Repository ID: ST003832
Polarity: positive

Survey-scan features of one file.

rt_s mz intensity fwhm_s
433 576.157 5.0e4 24
435 118.075 4.9e5 21
435 116.037 4.2e5 21
435 413.120 3.8e5 13
435 116.076 3.5e5 22
435 468.137 3.1e5 9
435 437.108 2.6e5 12
435 290.110 1.9e5 12
435 271.092 1.7e5 12
435 306.081 1.7e5 10
435 392.118 1.5e5 15
435 661.213 1.4e5 9
435 521.129 1.4e5 10
435 413.108 1.4e5 18
435 370.114 1.3e5 9
435 202.071 1.2e5 18
435 384.094 1.2e5 10
435 116.063 1.2e5 27
435 205.082 1.1e5 12
435 484.146 1.1e5 9
435 171.029 1.1e5 22
435 477.152 1.0e5 10
435 400.125 1.0e5 7
435 229.082 1.0e5 15
435 470.152 1.0e5 9
435 143.045 9.6e4 12
435 292.102 9.4e4 7
435 369.042 9.2e4 16
435 412.089 8.5e4 13
435 288.107 8.3e4 10
435 163.059 8.3e4 7
435 421.145 8.1e4 6
435 477.103 7.7e4 7
435 499.161 7.3e4 10
435 244.093 7.0e4 15
435 422.109 6.8e4 19
435 359.076 6.3e4 12
435 175.090 5.3e4 91
436 522.126 4.1e5 10
436 217.118 2.1e5 24
436 189.039 2.0e5 18
436 539.139 1.4e5 9
436 557.163 1.4e5 13
436 315.034 1.3e5 10
436 679.092 7.5e4 24
436 466.118 6.0e4 7
436 526.121 6.0e4 15
436 371.315 5.1e4 134
438 270.073 3.1e5 10
438 546.150 1.0e5 15
438 556.167 8.3e4 12
438 235.100 5.9e4 12
438 158.045 4.4e4 10
439 116.039 2.4e5 19
439 176.092 2.3e5 15
439 155.010 2.3e5 12
439 674.137 9.9e4 21
439 462.160 8.7e4 21
439 410.073 8.7e4 7
439 541.180 8.6e4 27
439 170.067 8.0e4 15
439 150.076 6.6e4 21
439 176.114 6.6e4 9
439 483.126 6.6e4 13
441 528.136 1.4e5 21
441 544.132 1.1e5 24
441 426.092 1.0e5 34
441 176.055 8.9e4 27
441 470.130 8.7e4 18
441 236.057 7.3e4 39
441 188.055 4.7e4 25
441 564.172 4.4e4 7
442 189.123 2.3e5 15
442 165.087 2.2e5 9
442 117.068 1.8e5 13
442 577.168 1.8e5 10
442 347.097 1.0e5 24
442 192.098 9.6e4 9
442 570.168 9.0e4 10
442 647.201 8.2e4 9
442 274.055 7.8e4 13
442 125.090 4.9e4 42
444 620.161 2.7e5 10
444 638.174 2.4e5 12
444 598.163 2.2e5 12
444 615.174 1.9e5 12
444 429.044 1.7e5 46
444 587.196 1.5e5 12
444 538.162 1.5e5 15
444 356.121 1.1e5 10
444 797.247 1.1e5 7
444 788.614 1.0e5 85
444 578.152 8.4e4 18
444 560.141 7.5e4 12
444 629.190 6.9e4 9
444 644.162 5.8e4 7
445 147.044 4.8e5 13
445 119.049 3.8e5 13
445 446.058 3.4e5 40
445 630.189 3.2e5 13
